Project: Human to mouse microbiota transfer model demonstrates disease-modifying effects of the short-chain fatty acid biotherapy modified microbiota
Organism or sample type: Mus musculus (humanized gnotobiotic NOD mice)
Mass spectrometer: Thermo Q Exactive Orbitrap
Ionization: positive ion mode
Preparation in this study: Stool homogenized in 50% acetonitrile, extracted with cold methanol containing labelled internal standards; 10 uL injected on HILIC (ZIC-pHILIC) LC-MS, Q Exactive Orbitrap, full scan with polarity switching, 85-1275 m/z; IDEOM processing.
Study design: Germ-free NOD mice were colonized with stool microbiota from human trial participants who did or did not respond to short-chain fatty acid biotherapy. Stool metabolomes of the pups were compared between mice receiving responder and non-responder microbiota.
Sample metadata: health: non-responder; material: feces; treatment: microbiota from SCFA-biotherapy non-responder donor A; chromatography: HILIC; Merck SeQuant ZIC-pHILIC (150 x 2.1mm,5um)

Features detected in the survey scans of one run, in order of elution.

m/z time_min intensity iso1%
406.1329 21.59 1.2e6 -
375.1754 21.59 9.7e5 -
311.1413 21.59 9.2e5 24
345.1659 21.59 9.0e5 28
399.1891 21.61 1.1e6 -
186.1243 21.64 2.3e6 9
343.1983 21.65 2.4e6 19
211.1447 21.65 1.3e6 -
423.1985 21.65 1.1e6 25
276.1560 21.67 3.1e6 14
260.1496 21.67 9.2e5 25
167.1183 21.68 3.1e6 10
130.0865 21.68 2.7e6 9
252.1345 21.68 2.4e6 13
274.1397 21.68 2.0e6 -
144.1022 21.68 9.8e5 -
192.6163 21.68 9.2e5 -
273.1565 21.70 1.1e6 -
254.1502 21.72 1.2e6 -
363.1763 21.73 2.3e6 -
181.1340 21.75 2.9e6 13
354.1817 21.75 2.6e6 -
162.0765 21.75 1.9e6 -
376.1725 21.75 9.3e5 -
180.0872 21.76 3.6e6 -
117.1024 21.78 1.0e6 -
139.0182 21.81 3.7e6 -
259.1292 21.81 3.1e6 13
216.1347 21.86 1.8e6 9
234.1341 21.88 2.7e6 -
349.1608 21.91 2.4e6 -
229.1189 21.92 4.6e6 10
289.1392 21.94 3.4e6 13
206.1392 22.00 9.1e5 14
219.1343 22.02 2.1e6 -
189.1351 22.02 1.2e6 -
423.1242 22.02 9.8e5 -
135.0919 22.02 9.4e5 -
185.1402 22.12 3.3e6 9
439.1930 22.12 1.3e6 22
337.1721 22.13 1.4e6 15
169.0952 22.21 1.9e6 9
191.1031 22.21 1.5e6 -
155.1273 22.23 2.3e6 -
129.1025 22.23 1.4e6 14
358.2007 22.24 1.7e6 12
304.1503 22.24 1.1e6 -
257.6407 22.24 8.7e5 32
319.1640 22.29 1.5e6 -
241.1188 22.35 1.1e6 -
97.9915 22.47 4.3e6 -
97.9915 22.56 4.1e6 -
97.9915 22.64 4.4e6 -
292.1508 23.06 3.2e6 -
250.1291 23.12 2.7e6 11
204.1348 23.14 1.3e6 -
97.9915 23.32 4.6e6 -
146.1291 23.40 9.9e5 -
386.2073 23.43 9.8e5 -
176.1162 23.48 1.6e6 -
219.1091 23.49 1.2e6 -
174.1243 23.54 2.1e6 -
175.1037 23.54 9.3e5 -
175.1069 23.56 1.1e6 -
232.1296 23.64 1.7e6 -
215.0935 23.83 9.0e5 -
115.0868 23.99 4.2e6 7
218.1140 24.09 2.3e6 -
278.1353 24.17 8.7e5 13
202.1192 24.59 1.6e6 -
161.0917 25.34 1.3e6 -
172.1086 26.31 1.1e6 9
234.0776 27.06 4.2e6 8
317.1726 27.08 3.0e6 19
333.1470 27.08 9.2e5 19
161.0968 27.09 2.1e6 14
104.0707 27.09 1.2e6 8
140.9974 27.09 9.2e5 -
165.0551 27.11 3.0e6 9
183.0657 27.11 2.4e6 9
221.1177 27.11 1.6e6 13
294.2067 27.11 1.5e6 21
277.1803 27.11 1.4e6 21
203.1074 27.11 9.9e5 17
312.2173 27.13 1.6e6 18
296.2225 27.13 1.5e6 18
102.0915 27.14 1.9e6 7
196.9550 27.14 1.6e6 -
274.9322 27.14 1.1e6 -
171.1132 27.17 2.9e6 -
349.2652 27.34 1.7e6 43
194.1182 27.36 2.2e6 -
194.0851 27.37 1.1e6 -
340.3283 27.40 1.6e6 -
199.1697 27.40 1.3e6 -
462.3510 27.40 1.2e6 -
279.1592 27.42 3.6e6 19
223.0970 27.42 3.6e6 -
144.1386 27.42 3.4e6 -
234.1854 27.42 1.4e6 -
498.3425 27.42 1.4e6 -
254.1752 27.42 1.3e6 -
304.2487 27.42 1.0e6 -
338.3416 27.42 9.1e5 -
278.2131 27.43 3.7e6 23
177.0551 27.43 3.2e6 -
277.2299 27.43 2.2e6 -
295.2380 27.43 1.0e6 -
150.1128 27.43 8.7e5 -
158.1543 27.45 4.8e6 -
228.1961 27.45 4.6e6 -
400.2444 27.45 4.4e6 23
172.1335 27.45 2.4e6 -
360.1813 27.45 2.4e6 30
343.2949 27.45 1.3e6 -
243.2068 27.45 1.2e6 -
275.1756 27.45 1.1e6 -
329.0058 27.45 1.1e6 -
698.5442 27.45 1.0e6 -
272.2589 27.45 1.0e6 -
197.1290 27.45 9.9e5 -
497.3381 27.46 4.0e6 -
383.2176 27.46 2.9e6 25
217.1077 27.46 1.8e6 -
238.1807 27.46 1.8e6 -
456.3527 27.46 1.4e6 -
453.2915 27.46 1.3e6 -
682.5199 27.46 1.2e6 -
256.1547 27.46 1.1e6 -
215.1758 27.46 1.0e6 -
327.0091 27.46 1.0e6 -
222.1492 27.48 3.6e6 21
114.0915 27.48 1.9e6 -
453.4102 27.48 1.6e6 -
228.2324 27.48 1.6e6 -
343.1541 27.50 2.2e6 26
220.1336 27.50 1.9e6 -
209.1652 27.50 1.7e6 -
192.1388 27.50 1.3e6 -
393.3121 27.50 1.3e6 -
171.1496 27.50 9.4e5 -
697.5410 27.51 4.2e6 -
472.3774 27.51 2.1e6 -
172.1699 27.51 2.1e6 -
340.2941 27.51 1.6e6 -
207.1596 27.51 1.3e6 -
100.0758 27.51 1.3e6 -
155.1181 27.51 1.2e6 -
405.1992 27.51 1.2e6 -
234.1339 27.51 1.1e6 -
212.1649 27.51 1.0e6 -
166.0867 27.51 1.0e6 -
316.1888 27.53 1.6e6 -
253.1916 27.53 1.3e6 -
208.1702 27.53 9.9e5 -
123.0555 27.56 1.5e6 -
227.6775 27.59 2.1e6 -
475.3257 27.60 2.5e6 -
453.2783 27.60 1.7e6 -
365.2068 27.60 1.1e6 -
701.4943 27.62 3.6e6 39
225.1965 27.62 3.3e6 15
340.2166 27.62 2.4e6 37
340.3275 27.62 1.3e6 46
453.3971 27.62 1.2e6 -
340.2038 27.62 1.1e6 -
238.1443 27.63 1.2e6 -
342.2658 27.63 1.1e6 -
180.1024 27.68 1.4e6 -
340.3160 27.68 1.3e6 -
198.0049 27.86 1.4e6 -
340.2942 28.06 1.1e6 -
340.3294 28.13 1.2e6 -
340.2041 28.20 1.0e6 47
331.2545 28.28 2.7e6 -
331.7557 28.33 1.2e6 -
342.2661 28.33 9.1e5 -
85.0640 28.39 1.1e6 -
340.2262 28.40 1.8e6 -
340.3029 28.43 2.4e6 -
351.2506 28.45 4.1e6 51
340.1918 28.45 1.9e6 41
340.2942 28.45 1.7e6 -
112.0871 28.51 1.2e6 -
340.3399 28.57 1.3e6 -
151.0328 29.25 1.6e6 -
